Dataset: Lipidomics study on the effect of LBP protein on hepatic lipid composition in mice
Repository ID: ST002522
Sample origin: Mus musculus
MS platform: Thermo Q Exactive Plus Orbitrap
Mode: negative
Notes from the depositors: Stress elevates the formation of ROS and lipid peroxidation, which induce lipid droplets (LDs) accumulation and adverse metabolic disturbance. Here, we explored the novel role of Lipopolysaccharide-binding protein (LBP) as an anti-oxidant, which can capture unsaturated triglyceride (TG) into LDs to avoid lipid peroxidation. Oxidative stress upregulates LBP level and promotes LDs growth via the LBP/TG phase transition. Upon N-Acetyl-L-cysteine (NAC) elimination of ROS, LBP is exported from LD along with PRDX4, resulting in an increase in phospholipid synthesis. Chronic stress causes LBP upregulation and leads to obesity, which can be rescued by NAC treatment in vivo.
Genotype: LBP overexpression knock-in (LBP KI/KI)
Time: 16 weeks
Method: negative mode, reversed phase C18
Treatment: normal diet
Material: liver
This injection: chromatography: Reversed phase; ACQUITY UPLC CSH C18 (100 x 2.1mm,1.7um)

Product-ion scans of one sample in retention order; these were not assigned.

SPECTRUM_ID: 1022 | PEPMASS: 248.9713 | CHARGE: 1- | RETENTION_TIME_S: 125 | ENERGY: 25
# peak_mz|relative abundance
248.972|999
112.984|217
180.910|128
151.024|17
173.158|12
214.175|12
166.047|10
END

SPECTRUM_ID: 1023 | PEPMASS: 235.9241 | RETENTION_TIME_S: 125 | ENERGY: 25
# peak_mz|relative abundance
168.026|999
124.006|590
103.918|244
146.937|53
217.928|47
123.944|39
217.455|38
76.947|35
131.165|35
202.820|30
END

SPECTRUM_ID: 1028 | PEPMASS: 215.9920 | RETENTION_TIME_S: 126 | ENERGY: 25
# peak_mz|relative abundance
215.992|999
104.034|22
144.007|20
148.042|10
89.023|6
END

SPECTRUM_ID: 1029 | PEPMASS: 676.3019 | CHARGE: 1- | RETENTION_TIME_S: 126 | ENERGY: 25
# peak_mz|relative abundance
112.984|999
180.971|72
480.306|26
96.958|24
END

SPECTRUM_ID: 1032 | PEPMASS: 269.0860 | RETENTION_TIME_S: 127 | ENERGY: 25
# peak_mz|relative abundance
89.023|999
200.970|45
225.220|36
201.132|36
221.796|32
200.951|32
251.199|31
251.163|29
END

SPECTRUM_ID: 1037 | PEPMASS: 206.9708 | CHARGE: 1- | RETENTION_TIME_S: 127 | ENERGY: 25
# peak_mz|relative abundance
162.981|999
206.971|450
118.991|143
161.044|26
END

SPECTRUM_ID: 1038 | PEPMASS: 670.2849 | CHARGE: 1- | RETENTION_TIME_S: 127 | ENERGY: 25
# peak_mz|relative abundance
174.954|999
146.959|198
118.965|22
END

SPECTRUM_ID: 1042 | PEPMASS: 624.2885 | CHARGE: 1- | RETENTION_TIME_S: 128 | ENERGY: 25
# peak_mz|relative abundance
128.958|999
480.305|779
255.232|409
101.023|376
102.955|199
564.331|137
230.999|133
101.038|101
88.118|92
168.042|89
END

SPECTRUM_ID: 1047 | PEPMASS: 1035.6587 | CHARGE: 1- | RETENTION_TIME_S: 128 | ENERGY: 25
# peak_mz|relative abundance
480.306|999
255.231|336
540.331|77
224.067|20
END

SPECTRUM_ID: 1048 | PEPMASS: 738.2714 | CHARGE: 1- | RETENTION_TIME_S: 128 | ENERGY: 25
# peak_mz|relative abundance
174.954|999
242.941|118
146.959|69
430.714|23
326.731|22
235.120|20
140.870|20
634.993|20
END

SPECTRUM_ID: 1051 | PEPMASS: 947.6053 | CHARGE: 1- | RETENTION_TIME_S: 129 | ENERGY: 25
# peak_mz|relative abundance
452.275|999
255.231|746
196.036|39
214.045|21
789.048|20
END

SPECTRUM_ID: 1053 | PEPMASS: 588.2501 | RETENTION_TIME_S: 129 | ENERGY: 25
# peak_mz|relative abundance
452.275|999
255.230|359
520.255|193
303.232|145
528.306|128
196.037|126
540.552|70
152.995|64
192.779|59
247.987|57
END

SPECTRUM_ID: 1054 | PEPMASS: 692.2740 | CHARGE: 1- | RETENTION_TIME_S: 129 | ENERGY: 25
# peak_mz|relative abundance
112.984|999
226.938|112
226.964|87
102.955|66
343.055|61
110.925|61
605.201|60
144.885|59
480.308|56
445.860|53
94.017|52
75.027|49
END

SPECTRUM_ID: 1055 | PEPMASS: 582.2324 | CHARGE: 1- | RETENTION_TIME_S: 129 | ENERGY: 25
# peak_mz|relative abundance
536.226|999
298.000|513
490.220|178
579.092|112
110.894|102
110.938|100
141.984|99
109.144|92
234.282|92
END

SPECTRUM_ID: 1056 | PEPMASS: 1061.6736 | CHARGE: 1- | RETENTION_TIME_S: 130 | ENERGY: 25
# peak_mz|relative abundance
480.303|999
506.323|968
281.248|480
255.231|343
514.395|109
130.086|106
END

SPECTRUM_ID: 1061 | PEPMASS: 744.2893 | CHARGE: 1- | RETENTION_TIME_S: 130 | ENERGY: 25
# peak_mz|relative abundance
112.984|999
248.898|119
180.971|112
248.958|78
144.896|34
214.142|33
155.893|32
129.084|30
END

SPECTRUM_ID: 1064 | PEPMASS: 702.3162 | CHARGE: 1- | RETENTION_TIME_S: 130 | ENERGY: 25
# peak_mz|relative abundance
112.984|999
180.971|87
328.042|46
317.141|39
END

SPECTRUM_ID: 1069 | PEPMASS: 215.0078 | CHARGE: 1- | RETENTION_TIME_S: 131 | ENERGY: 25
# peak_mz|relative abundance
215.008|999
214.959|9
215.127|5
END

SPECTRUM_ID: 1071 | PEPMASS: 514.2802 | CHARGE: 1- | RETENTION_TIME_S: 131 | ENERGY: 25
# peak_mz|relative abundance
514.281|999
461.827|13
203.049|12
144.888|11
END

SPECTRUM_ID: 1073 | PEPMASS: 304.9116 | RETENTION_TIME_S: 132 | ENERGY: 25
# peak_mz|relative abundance
174.954|999
146.959|185
208.968|35
304.913|31
158.977|21
END

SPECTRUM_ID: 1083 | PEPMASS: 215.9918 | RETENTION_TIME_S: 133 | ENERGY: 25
# peak_mz|relative abundance
215.991|999
144.007|23
104.034|11
148.041|6
89.023|5
END

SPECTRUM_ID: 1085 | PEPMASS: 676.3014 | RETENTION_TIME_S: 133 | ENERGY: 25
# peak_mz|relative abundance
112.984|999
562.240|152
180.971|79
325.993|32
630.227|28
298.003|28
542.326|27
320.292|26
631.049|25
137.050|24
76.902|22
106.052|22
END

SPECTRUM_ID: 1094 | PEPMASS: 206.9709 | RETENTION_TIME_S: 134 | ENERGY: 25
# peak_mz|relative abundance
162.981|999
206.971|456
118.991|150
139.000|27
121.028|26
END

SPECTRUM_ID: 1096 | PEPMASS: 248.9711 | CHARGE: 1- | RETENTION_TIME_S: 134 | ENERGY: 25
# peak_mz|relative abundance
248.971|999
112.984|231
180.910|150
142.992|9
95.873|8
END

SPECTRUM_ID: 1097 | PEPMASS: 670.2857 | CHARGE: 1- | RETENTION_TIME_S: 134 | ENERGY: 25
# peak_mz|relative abundance
174.954|999
146.959|257
670.285|97
421.509|55
249.268|49
118.948|42
END

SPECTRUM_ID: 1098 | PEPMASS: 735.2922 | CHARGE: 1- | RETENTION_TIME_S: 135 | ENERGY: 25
# peak_mz|relative abundance
599.317|999
283.262|121
152.994|89
315.046|68
241.010|67
419.256|44
689.276|31
110.947|27
409.853|25
451.214|25
232.952|24
111.930|23
162.951|22
END

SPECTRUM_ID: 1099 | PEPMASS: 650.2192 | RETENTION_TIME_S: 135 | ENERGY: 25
# peak_mz|relative abundance
536.229|999
110.950|349
650.218|319
235.108|317
349.205|315
158.925|310
144.918|289
END

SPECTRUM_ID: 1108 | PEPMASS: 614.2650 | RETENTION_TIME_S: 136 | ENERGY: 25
# peak_mz|relative abundance
478.292|999
281.247|650
546.278|354
196.036|120
500.273|53
544.713|49
75.077|40
END

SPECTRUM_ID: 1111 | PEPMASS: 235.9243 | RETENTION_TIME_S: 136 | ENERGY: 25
# peak_mz|relative abundance
168.026|999
124.006|347
103.919|240
217.929|83
190.926|64
123.945|48
87.923|46
146.936|46
151.024|41
235.923|32
127.205|29
115.939|26
225.221|24
111.035|24
END

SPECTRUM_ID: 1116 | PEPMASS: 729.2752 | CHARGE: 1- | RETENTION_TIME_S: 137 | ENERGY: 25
# peak_mz|relative abundance
417.009|999
398.998|210
371.004|186
683.268|176
637.266|102
236.947|92
227.080|77
254.957|67
254.927|49
468.046|44
313.173|44
291.043|42
110.906|42
110.937|41
END

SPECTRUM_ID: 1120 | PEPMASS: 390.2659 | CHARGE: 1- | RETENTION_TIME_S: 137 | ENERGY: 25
# peak_mz|relative abundance
390.266|999
253.962|43
174.954|43
181.981|26
200.067|20
END

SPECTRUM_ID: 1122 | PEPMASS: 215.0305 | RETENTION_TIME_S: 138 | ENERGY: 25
# peak_mz|relative abundance
215.008|999
214.959|8
215.057|7
215.125|6
215.047|6
END

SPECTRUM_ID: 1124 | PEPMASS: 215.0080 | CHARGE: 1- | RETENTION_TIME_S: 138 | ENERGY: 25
# peak_mz|relative abundance
215.008|999
214.959|7
215.057|7
215.047|6
215.127|5
END

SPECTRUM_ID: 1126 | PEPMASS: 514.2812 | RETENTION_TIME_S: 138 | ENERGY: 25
# peak_mz|relative abundance
514.281|999
83.987|14
154.194|13
110.942|13
END

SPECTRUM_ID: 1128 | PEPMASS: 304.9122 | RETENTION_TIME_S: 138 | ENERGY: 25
# peak_mz|relative abundance
174.954|999
146.959|167
304.913|38
158.976|24
END

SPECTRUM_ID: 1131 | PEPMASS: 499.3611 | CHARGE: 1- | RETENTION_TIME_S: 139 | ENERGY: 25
# peak_mz|relative abundance
125.095|999
255.231|915
187.096|464
243.122|438
261.131|430
499.361|380
189.848|95
343.892|95
228.826|93
308.008|90
110.935|87
END

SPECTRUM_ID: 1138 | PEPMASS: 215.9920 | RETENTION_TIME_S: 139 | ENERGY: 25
# peak_mz|relative abundance
215.992|999
144.007|25
104.034|7
END

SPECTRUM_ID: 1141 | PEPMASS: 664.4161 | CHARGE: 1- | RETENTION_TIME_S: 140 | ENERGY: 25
# peak_mz|relative abundance
201.112|999
255.231|861
125.095|512
664.415|406
226.826|134
480.310|122
605.345|69
226.849|66
168.041|64
110.947|60
479.569|49
373.850|48
192.069|47
115.038|47
END

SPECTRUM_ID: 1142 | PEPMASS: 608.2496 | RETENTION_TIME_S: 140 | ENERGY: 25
# peak_mz|relative abundance
112.984|999
562.242|888
297.999|335
295.984|137
608.249|117
196.037|105
401.174|80
229.798|63
475.028|52
80.055|43
END

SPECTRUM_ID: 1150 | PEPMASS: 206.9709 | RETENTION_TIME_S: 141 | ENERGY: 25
# peak_mz|relative abundance
162.981|999
206.971|441
118.991|155
161.044|34
138.999|25
121.028|22
END

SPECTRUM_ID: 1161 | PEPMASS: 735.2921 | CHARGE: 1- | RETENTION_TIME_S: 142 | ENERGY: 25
# peak_mz|relative abundance
599.317|999
152.994|113
315.046|87
283.262|84
241.010|73
419.258|45
160.088|39
112.984|35
230.205|34
218.022|30
END

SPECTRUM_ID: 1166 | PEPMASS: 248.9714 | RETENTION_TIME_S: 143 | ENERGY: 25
# peak_mz|relative abundance
248.971|999
112.984|379
180.910|280
198.921|22
136.908|17
154.973|14
152.915|12
160.102|11
212.850|10
163.056|10
END

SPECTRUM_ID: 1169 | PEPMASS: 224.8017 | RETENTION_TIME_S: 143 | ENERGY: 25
# peak_mz|relative abundance
224.802|999
126.903|65
131.011|13
89.023|13
112.984|12
157.011|7
125.069|5
106.928|5
END

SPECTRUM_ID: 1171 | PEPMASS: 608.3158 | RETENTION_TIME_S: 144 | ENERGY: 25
# peak_mz|relative abundance
112.984|999
562.249|708
295.984|507
226.802|307
239.250|178
168.048|160
231.047|157
194.049|140
END

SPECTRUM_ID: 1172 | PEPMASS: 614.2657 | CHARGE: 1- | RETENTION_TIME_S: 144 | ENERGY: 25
# peak_mz|relative abundance
478.291|999
546.277|799
281.247|514
152.995|232
257.292|84
292.088|77
278.750|74
88.111|74
END

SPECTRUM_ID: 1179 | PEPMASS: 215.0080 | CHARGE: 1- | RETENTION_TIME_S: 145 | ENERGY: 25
# peak_mz|relative abundance
215.008|999
214.959|8
215.057|7
215.047|5
214.969|5
END

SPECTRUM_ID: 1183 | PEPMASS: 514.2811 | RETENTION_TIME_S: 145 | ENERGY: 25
# peak_mz|relative abundance
514.281|999
204.765|15
110.941|15
199.050|15
END

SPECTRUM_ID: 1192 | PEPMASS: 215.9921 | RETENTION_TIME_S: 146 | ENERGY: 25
# peak_mz|relative abundance
215.992|999
144.007|23
END

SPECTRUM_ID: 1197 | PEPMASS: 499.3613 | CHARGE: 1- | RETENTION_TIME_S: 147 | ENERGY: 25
# peak_mz|relative abundance
255.231|999
125.095|989
499.363|502
187.096|485
261.133|471
243.121|413
294.887|212
168.045|84
339.344|71
END

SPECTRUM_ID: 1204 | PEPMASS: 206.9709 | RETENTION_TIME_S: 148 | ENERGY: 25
# peak_mz|relative abundance
162.981|999
206.971|445
118.991|155
138.999|36
161.044|25
END

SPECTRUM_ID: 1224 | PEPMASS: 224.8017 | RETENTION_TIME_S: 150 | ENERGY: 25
# peak_mz|relative abundance
224.802|999
126.903|70
89.022|17
157.010|10
112.983|7
181.121|6
151.867|6
END

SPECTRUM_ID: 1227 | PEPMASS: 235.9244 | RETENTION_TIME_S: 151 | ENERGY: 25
# peak_mz|relative abundance
168.026|999
103.918|149
124.005|127
217.929|46
151.024|36
87.924|36
123.945|35
190.926|27
146.937|26
191.916|24
END

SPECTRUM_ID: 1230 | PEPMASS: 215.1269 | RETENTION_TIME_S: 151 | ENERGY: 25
# peak_mz|relative abundance
215.008|999
215.056|8
215.047|8
215.125|7
214.958|6
END

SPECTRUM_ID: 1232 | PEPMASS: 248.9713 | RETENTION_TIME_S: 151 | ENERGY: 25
# peak_mz|relative abundance
248.971|999
112.984|509
180.910|370
198.921|18
152.917|11
193.777|11
139.160|11
END

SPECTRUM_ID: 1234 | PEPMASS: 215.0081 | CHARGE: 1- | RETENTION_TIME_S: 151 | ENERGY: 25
# peak_mz|relative abundance
215.008|999
214.958|8
215.127|7
END

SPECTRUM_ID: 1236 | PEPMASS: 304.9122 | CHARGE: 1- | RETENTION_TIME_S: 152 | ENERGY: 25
# peak_mz|relative abundance
174.954|999
146.959|162
304.911|47
158.977|35
END

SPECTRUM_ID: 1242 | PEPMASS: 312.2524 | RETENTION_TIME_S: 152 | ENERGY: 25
# peak_mz|relative abundance
312.255|999
175.957|176
176.041|84
174.955|82
294.214|65
134.015|44
133.076|42
END

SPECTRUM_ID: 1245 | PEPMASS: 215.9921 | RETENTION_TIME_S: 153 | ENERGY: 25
# peak_mz|relative abundance
215.992|999
144.007|23
172.002|6
END

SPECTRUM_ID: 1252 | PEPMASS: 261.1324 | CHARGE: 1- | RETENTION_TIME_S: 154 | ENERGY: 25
# peak_mz|relative abundance
187.095|999
261.132|592
125.095|450
214.924|192
126.903|100
90.931|47
END

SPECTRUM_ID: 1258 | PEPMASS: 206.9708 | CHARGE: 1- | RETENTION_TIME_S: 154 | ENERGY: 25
# peak_mz|relative abundance
162.981|999
206.971|443
118.991|159
139.000|31
161.044|31
121.028|21
END

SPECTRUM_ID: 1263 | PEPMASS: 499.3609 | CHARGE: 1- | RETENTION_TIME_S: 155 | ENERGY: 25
# peak_mz|relative abundance
125.095|999
255.231|971
261.132|533
499.365|478
187.096|476
243.121|457
294.884|295
174.953|154
110.933|130
215.928|118
207.827|110
402.049|106
362.878|102
317.067|101
END

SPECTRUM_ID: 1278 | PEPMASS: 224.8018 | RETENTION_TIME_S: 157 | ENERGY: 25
# peak_mz|relative abundance
224.802|999
126.903|69
89.023|16
112.984|10
157.010|8
144.880|7
216.902|6
END

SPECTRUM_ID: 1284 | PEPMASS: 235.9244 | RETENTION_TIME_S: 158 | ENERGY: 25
# peak_mz|relative abundance
168.026|999
103.919|127
124.005|78
146.937|38
217.929|36
87.924|36
190.925|26
151.025|26
END

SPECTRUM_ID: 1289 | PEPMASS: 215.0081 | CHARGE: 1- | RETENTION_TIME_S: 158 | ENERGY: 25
# peak_mz|relative abundance
215.008|999
214.958|8
END

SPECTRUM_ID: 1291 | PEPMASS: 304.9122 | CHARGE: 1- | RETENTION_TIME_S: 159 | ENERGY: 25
# peak_mz|relative abundance
174.954|999
146.959|150
304.912|46
158.977|26
END

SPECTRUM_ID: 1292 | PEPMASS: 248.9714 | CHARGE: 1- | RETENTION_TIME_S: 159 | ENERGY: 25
# peak_mz|relative abundance
248.971|999
112.984|595
180.910|386
198.922|19
152.916|15
180.971|13
151.025|13
END

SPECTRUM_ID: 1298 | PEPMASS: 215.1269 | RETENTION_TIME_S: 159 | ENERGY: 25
# peak_mz|relative abundance
215.008|999
214.958|9
215.126|7
215.047|7
215.056|5
END

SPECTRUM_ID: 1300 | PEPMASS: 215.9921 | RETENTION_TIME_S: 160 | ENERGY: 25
# peak_mz|relative abundance
215.992|999
144.007|28
172.003|6
END

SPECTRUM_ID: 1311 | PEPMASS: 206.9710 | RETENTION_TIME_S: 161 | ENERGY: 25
# peak_mz|relative abundance
162.981|999
206.971|473
118.991|153
139.000|30
161.043|28
121.028|22
END

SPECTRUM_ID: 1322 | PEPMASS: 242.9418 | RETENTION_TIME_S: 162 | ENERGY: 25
# peak_mz|relative abundance
174.954|999
146.959|260
110.023|36
200.055|32
END

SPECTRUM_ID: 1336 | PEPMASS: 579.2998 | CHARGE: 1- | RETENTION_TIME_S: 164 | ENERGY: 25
# peak_mz|relative abundance
126.903|999
229.792|59
268.787|54
457.094|51
548.463|46
161.996|34
END

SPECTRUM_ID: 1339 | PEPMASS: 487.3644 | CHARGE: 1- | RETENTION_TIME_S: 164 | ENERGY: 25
# peak_mz|relative abundance
304.912|999
174.955|766
133.992|766
110.936|677
146.190|664
END

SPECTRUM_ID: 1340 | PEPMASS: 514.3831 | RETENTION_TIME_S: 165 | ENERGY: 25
# peak_mz|relative abundance
174.955|999
228.644|859
301.549|820
372.511|806
208.301|762
120.299|719
END

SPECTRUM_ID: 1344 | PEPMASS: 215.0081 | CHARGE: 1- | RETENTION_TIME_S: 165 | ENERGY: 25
# peak_mz|relative abundance
215.008|999
215.057|8
215.127|6
215.047|5
214.960|5
214.969|5
END

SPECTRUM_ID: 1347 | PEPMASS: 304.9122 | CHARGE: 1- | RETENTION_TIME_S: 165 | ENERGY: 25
# peak_mz|relative abundance
174.954|999
146.959|166
158.977|42
304.913|32
130.982|21
END

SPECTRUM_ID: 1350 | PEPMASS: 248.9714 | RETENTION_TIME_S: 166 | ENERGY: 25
# peak_mz|relative abundance
248.971|999
112.984|462
180.910|297
136.908|21
198.921|14
231.202|12
180.971|12
227.237|10
END

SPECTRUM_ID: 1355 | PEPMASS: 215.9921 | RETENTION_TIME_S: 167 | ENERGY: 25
# peak_mz|relative abundance
215.991|999
144.007|20
END

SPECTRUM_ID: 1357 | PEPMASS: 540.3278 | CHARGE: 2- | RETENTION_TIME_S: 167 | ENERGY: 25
# peak_mz|relative abundance
480.306|999
255.231|544
601.825|58
228.361|58
228.381|57
87.653|56
792.703|51
83.901|49
122.304|48
301.550|47
141.095|47
613.882|47
309.376|47
84.578|44
END

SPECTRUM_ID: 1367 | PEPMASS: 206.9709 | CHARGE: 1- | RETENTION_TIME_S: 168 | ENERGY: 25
# peak_mz|relative abundance
162.981|999
206.971|479
118.991|164
161.044|34
121.028|30
139.000|26
END

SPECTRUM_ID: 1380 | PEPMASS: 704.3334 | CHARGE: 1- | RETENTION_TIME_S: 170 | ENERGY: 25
# peak_mz|relative abundance
112.984|999
180.972|71
508.337|24
110.933|23
201.255|22
241.074|21
197.837|20
END

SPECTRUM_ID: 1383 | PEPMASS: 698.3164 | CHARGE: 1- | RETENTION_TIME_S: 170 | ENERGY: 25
# peak_mz|relative abundance
174.954|999
146.959|256
130.991|32
127.859|28
END

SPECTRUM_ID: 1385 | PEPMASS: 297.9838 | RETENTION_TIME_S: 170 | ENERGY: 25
# peak_mz|relative abundance
229.996|999
227.271|66
229.971|59
227.246|54
237.988|34
254.907|33
144.906|31
147.820|29
205.829|29
END

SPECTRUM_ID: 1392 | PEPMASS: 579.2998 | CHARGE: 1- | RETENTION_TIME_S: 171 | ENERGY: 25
# peak_mz|relative abundance
126.903|999
231.321|84
144.896|64
87.654|52
END

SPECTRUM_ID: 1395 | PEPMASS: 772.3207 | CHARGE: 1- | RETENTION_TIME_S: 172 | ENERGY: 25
# peak_mz|relative abundance
112.984|999
180.972|101
248.899|89
248.961|38
128.069|34
204.876|32
144.890|32
667.503|31
537.383|30
138.065|29
76.998|26
END

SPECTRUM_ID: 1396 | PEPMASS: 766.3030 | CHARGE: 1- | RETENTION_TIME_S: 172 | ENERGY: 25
# peak_mz|relative abundance
174.954|999
242.941|122
227.065|85
146.959|69
626.624|36
306.912|31
494.832|31
584.693|28
119.121|26
209.840|25
END

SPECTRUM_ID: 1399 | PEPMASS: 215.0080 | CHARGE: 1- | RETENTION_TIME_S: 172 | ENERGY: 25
# peak_mz|relative abundance
215.008|999
215.057|8
215.047|6
214.969|6
214.960|5
END

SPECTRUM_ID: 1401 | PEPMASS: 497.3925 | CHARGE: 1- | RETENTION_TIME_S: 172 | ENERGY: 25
# peak_mz|relative abundance
170.117|999
280.264|350
144.892|282
END

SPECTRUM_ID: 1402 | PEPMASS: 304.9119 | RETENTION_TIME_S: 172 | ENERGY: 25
# peak_mz|relative abundance
174.954|999
146.959|172
158.977|39
304.913|31
248.922|20
END

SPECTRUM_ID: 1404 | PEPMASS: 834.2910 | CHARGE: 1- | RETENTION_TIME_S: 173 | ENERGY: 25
# peak_mz|relative abundance
174.954|999
242.942|360
502.659|55
462.751|50
185.072|44
266.158|44
211.796|41
END

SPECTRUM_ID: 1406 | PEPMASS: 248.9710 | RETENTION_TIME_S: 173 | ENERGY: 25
# peak_mz|relative abundance
248.971|999
112.984|519
180.910|330
152.915|15
136.907|13
198.921|11
110.935|11
96.972|11
END

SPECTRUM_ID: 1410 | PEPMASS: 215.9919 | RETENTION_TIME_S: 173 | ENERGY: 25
# peak_mz|relative abundance
215.991|999
144.007|23
END
